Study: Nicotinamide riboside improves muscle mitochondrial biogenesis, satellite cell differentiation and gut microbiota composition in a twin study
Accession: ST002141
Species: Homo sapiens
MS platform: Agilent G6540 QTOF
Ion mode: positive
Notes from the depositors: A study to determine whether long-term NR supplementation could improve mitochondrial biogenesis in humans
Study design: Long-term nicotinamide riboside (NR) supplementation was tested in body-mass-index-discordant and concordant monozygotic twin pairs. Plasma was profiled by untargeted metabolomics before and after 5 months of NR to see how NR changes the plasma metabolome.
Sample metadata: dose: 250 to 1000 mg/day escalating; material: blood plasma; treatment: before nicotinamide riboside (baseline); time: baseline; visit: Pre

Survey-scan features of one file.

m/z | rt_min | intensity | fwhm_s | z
193.143 | 10.54 | 1.4e3 | 26 | -
312.238 | 10.54 | 5.6e2 | 27 | -
143.117 | 10.54 | 5.1e2 | 5 | -
229.197 | 10.54 | 4.2e2 | 5 | -
89.060 | 10.55 | 5.4e2 | 28 | -
422.331 | 10.57 | 4.7e2 | 14 | -
169.125 | 10.57 | 3.9e2 | 8 | -
251.186 | 10.58 | 1.3e3 | 26 | -
223.154 | 10.58 | 1.2e3 | 21 | -
227.173 | 10.58 | 6.0e2 | 10 | -
159.124 | 10.58 | 4.7e2 | 6 | -
150.113 | 10.60 | 6.8e2 | 24 | -
123.085 | 10.62 | 5.9e2 | 12 | -
298.222 | 10.62 | 4.9e2 | 21 | -
383.399 | 10.63 | 2.1e3 | 130 | 1
309.227 | 10.63 | 1.2e3 | 14 | -
312.363 | 10.63 | 9.1e2 | 6 | -
129.102 | 10.63 | 7.8e2 | 12 | -
393.288 | 10.63 | 6.6e2 | 10 | -
124.039 | 10.63 | 5.6e2 | 6 | -
675.672 | 10.63 | 5.0e2 | 8 | -
413.265 | 10.63 | 4.3e2 | 4 | -
385.346 | 10.63 | 3.9e2 | 3 | -
295.212 | 10.64 | 1.6e3 | 29 | -
142.097 | 10.64 | 8.5e2 | 3 | -
146.080 | 10.64 | 5.7e2 | 8 | -
226.160 | 10.64 | 5.2e2 | 9 | -
209.138 | 10.65 | 8.3e2 | 10 | -
256.176 | 10.65 | 7.6e2 | 29 | -
196.154 | 10.65 | 6.0e2 | 13 | -
123.055 | 10.65 | 5.7e2 | 6 | -
193.930 | 10.65 | 4.6e2 | 9 | -
212.148 | 10.66 | 1.4e3 | 24 | -
208.134 | 10.66 | 9.1e2 | 18 | -
676.682 | 10.66 | 4.3e2 | 5 | -
145.985 | 10.67 | 4.7e2 | 11 | -
117.091 | 10.67 | 4.7e2 | 7 | -
563.467 | 10.68 | 5.3e2 | 5 | -
229.199 | 10.68 | 4.7e2 | 8 | -
391.344 | 10.68 | 4.1e2 | 7 | -
178.122 | 10.68 | 3.9e2 | 3 | -
537.536 | 10.69 | 2.4e3 | 6 | 1
707.491 | 10.69 | 6.8e2 | 6 | -
694.496 | 10.69 | 4.4e2 | 4 | -
610.624 | 10.69 | 4.3e2 | 4 | -
708.510 | 10.70 | 2.2e3 | 4 | 1
780.635 | 10.70 | 1.1e3 | 7 | 1
794.649 | 10.70 | 8.7e2 | 6 | 1
155.081 | 10.70 | 5.7e2 | 4 | -
147.055 | 10.70 | 4.6e2 | 6 | -
178.107 | 10.70 | 4.4e2 | 8 | -
148.111 | 10.70 | 3.9e2 | 13 | -
565.566 | 10.71 | 2.4e3 | 6 | 1
754.625 | 10.71 | 7.0e2 | 10 | -
768.636 | 10.71 | 6.6e2 | 9 | 1
408.365 | 10.72 | 7.7e2 | 5 | -
522.598 | 10.72 | 5.1e2 | 7 | -
196.125 | 10.73 | 7.7e2 | 12 | -
784.664 | 10.74 | 4.7e2 | 7 | -
282.279 | 10.74 | 4.5e2 | 5 | -
593.595 | 10.74 | 4.5e2 | 9 | -
675.680 | 10.74 | 3.9e2 | 7 | -
161.071 | 10.75 | 4.5e2 | 10 | -
211.088 | 10.76 | 4.1e2 | 16 | -
90.935 | 10.76 | 4.0e2 | 12 | -
770.650 | 10.77 | 4.3e2 | 5 | -
226.179 | 10.81 | 7.4e2 | 17 | -
600.471 | 10.81 | 5.7e2 | 4 | -
222.115 | 10.81 | 5.1e2 | 7 | -
768.703 | 10.84 | 5.5e2 | 6 | 1
809.747 | 10.84 | 4.6e2 | 4 | -
684.606 | 10.84 | 4.2e2 | 10 | -
700.629 | 10.85 | 8.3e2 | 7 | 1
863.690 | 10.85 | 5.9e2 | 7 | 1
849.771 | 10.85 | 4.9e2 | 10 | 1
780.709 | 10.85 | 4.3e2 | 9 | -
766.691 | 10.85 | 4.1e2 | 7 | -
836.763 | 10.85 | 4.1e2 | 7 | -
820.737 | 10.86 | 7.7e2 | 9 | -
822.751 | 10.86 | 6.0e2 | 9 | -
794.722 | 10.86 | 5.4e2 | 8 | 1
683.598 | 10.86 | 5.0e2 | 7 | -
796.738 | 10.86 | 4.4e2 | 6 | -
834.752 | 10.87 | 5.3e2 | 9 | 1
782.721 | 10.87 | 4.3e2 | 4 | -
898.782 | 10.88 | 4.4e2 | 4 | -
658.508 | 10.89 | 6.2e2 | 12 | -
848.769 | 10.89 | 6.1e2 | 9 | -
846.752 | 10.89 | 5.1e2 | 6 | -
806.719 | 10.89 | 4.8e2 | 4 | -
372.278 | 10.89 | 4.2e2 | 6 | -
89.060 | 10.89 | 4.1e2 | 4 | -
333.300 | 10.90 | 6.3e2 | 13 | -
900.802 | 10.90 | 5.4e2 | 5 | 1
469.396 | 10.90 | 4.5e2 | 11 | -
243.206 | 10.90 | 4.4e2 | 14 | -
821.739 | 10.90 | 4.3e2 | 10 | -
808.737 | 10.91 | 6.1e2 | 10 | -
297.242 | 10.91 | 5.4e2 | 8 | -
874.785 | 10.91 | 5.3e2 | 9 | -
223.991 | 10.91 | 4.4e2 | 10 | -
256.174 | 10.92 | 6.4e2 | 12 | -
364.308 | 10.92 | 4.8e2 | 12 | -
876.798 | 10.92 | 4.8e2 | 9 | -
123.055 | 10.94 | 6.4e2 | 6 | -
902.815 | 10.94 | 6.3e2 | 9 | -
372.273 | 10.94 | 4.8e2 | 2 | -
123.093 | 10.95 | 6.0e2 | 4 | -
422.348 | 10.95 | 4.5e2 | 10 | -
484.406 | 10.95 | 4.4e2 | 6 | -
516.426 | 10.95 | 3.9e2 | 5 | -
239.081 | 10.96 | 1.0e3 | 14 | -
309.296 | 10.96 | 8.2e2 | 10 | -
924.018 | 10.96 | 4.9e2 | 15 | -
352.322 | 10.96 | 4.5e2 | 12 | -
298.311 | 10.97 | 5.3e2 | 7 | -
243.136 | 10.97 | 4.9e2 | 10 | -
563.464 | 10.97 | 4.4e2 | 6 | -
386.255 | 10.97 | 4.1e2 | 10 | -
285.297 | 10.98 | 8.5e2 | 13 | -
279.160 | 10.98 | 5.6e2 | 8 | -
386.249 | 10.98 | 5.1e2 | 20 | -
124.039 | 10.98 | 4.8e2 | 19 | -
240.198 | 10.98 | 4.5e2 | 6 | -
440.359 | 10.98 | 4.3e2 | 7 | -
313.330 | 10.98 | 4.3e2 | 13 | -
454.371 | 10.98 | 4.2e2 | 13 | -
251.154 | 10.99 | 7.9e2 | 7 | -
111.055 | 10.99 | 6.1e2 | 7 | -
714.591 | 10.99 | 5.7e2 | 8 | -
462.320 | 10.99 | 4.7e2 | 9 | -
728.599 | 10.99 | 4.7e2 | 4 | -
334.310 | 10.99 | 4.7e2 | 9 | -
235.133 | 11.00 | 5.7e2 | 4 | -
412.254 | 11.00 | 5.1e2 | 12 | -
279.156 | 11.00 | 4.9e2 | 11 | -
234.099 | 11.01 | 7.5e2 | 8 | -
429.339 | 11.01 | 6.7e2 | 4 | -
225.196 | 11.01 | 4.3e2 | 6 | -
606.391 | 11.02 | 1.5e3 | 19 | -
213.147 | 11.03 | 6.8e2 | 6 | -
309.228 | 11.03 | 4.7e2 | 7 | -
498.401 | 11.04 | 4.9e2 | 6 | -
262.254 | 11.05 | 5.8e2 | 15 | -
149.023 | 11.05 | 5.2e2 | 13 | -
300.286 | 11.05 | 4.5e2 | 5 | -
419.315 | 11.05 | 4.5e2 | 6 | -
672.529 | 11.06 | 6.1e2 | 12 | 1
714.588 | 11.06 | 4.1e2 | 16 | -
703.535 | 11.06 | 4.0e2 | 13 | -
149.070 | 11.06 | 4.0e2 | 7 | -
620.377 | 11.07 | 8.3e2 | 15 | -
337.330 | 11.07 | 8.3e2 | 9 | -
541.451 | 11.07 | 6.9e2 | 22 | -
676.678 | 11.07 | 5.7e2 | 29 | -
700.570 | 11.07 | 4.3e2 | 15 | -
270.118 | 11.07 | 4.2e2 | 9 | -
396.335 | 11.07 | 4.1e2 | 4 | -
282.279 | 11.08 | 9.8e2 | 13 | -
571.460 | 11.08 | 9.1e2 | 11 | -
326.342 | 11.08 | 8.1e2 | 12 | -
200.165 | 11.08 | 5.7e2 | 43 | -
297.246 | 11.08 | 5.5e2 | 8 | -
442.263 | 11.08 | 4.7e2 | 12 | -
211.087 | 11.08 | 4.7e2 | 11 | -
410.373 | 11.08 | 4.0e2 | 6 | -
182.985 | 11.09 | 6.8e2 | 4 | -
365.346 | 11.09 | 6.6e2 | 4 | -
334.311 | 11.09 | 6.5e2 | 4 | -
199.131 | 11.09 | 6.4e2 | 12 | -
178.159 | 11.09 | 4.8e2 | 8 | -
508.544 | 11.09 | 4.3e2 | 27 | -
256.176 | 11.10 | 6.6e2 | 6 | -
251.157 | 11.10 | 5.1e2 | 8 | -
618.364 | 11.10 | 5.1e2 | 13 | -
239.082 | 11.11 | 1.1e3 | 24 | -
454.374 | 11.11 | 6.0e2 | 9 | -
352.319 | 11.11 | 4.8e2 | 2 | -
297.241 | 11.11 | 4.3e2 | 7 | -
410.348 | 11.11 | 4.1e2 | 15 | -
195.182 | 11.12 | 4.4e2 | 6 | -
484.403 | 11.12 | 4.4e2 | 8 | -
72.044 | 11.13 | 8.0e2 | 7 | -
335.275 | 11.13 | 5.0e2 | 7 | -
181.133 | 11.13 | 4.5e2 | 8 | -
422.345 | 11.14 | 4.7e2 | 14 | -
498.407 | 11.14 | 3.9e2 | 7 | -
396.358 | 11.15 | 6.0e2 | 15 | -
325.201 | 11.15 | 5.0e2 | 23 | -
732.544 | 11.15 | 4.8e2 | 18 | -
283.177 | 11.15 | 4.4e2 | 11 | -
183.103 | 11.15 | 4.4e2 | 5 | -
145.075 | 11.16 | 5.8e2 | 7 | -
169.086 | 11.16 | 5.4e2 | 7 | -
237.232 | 11.17 | 7.7e2 | 7 | -
319.283 | 11.17 | 6.0e2 | 13 | -
226.180 | 11.18 | 1.5e3 | 24 | -
245.193 | 11.18 | 7.0e2 | 17 | -
309.298 | 11.18 | 6.3e2 | 18 | -
131.081 | 11.18 | 4.7e2 | 10 | -
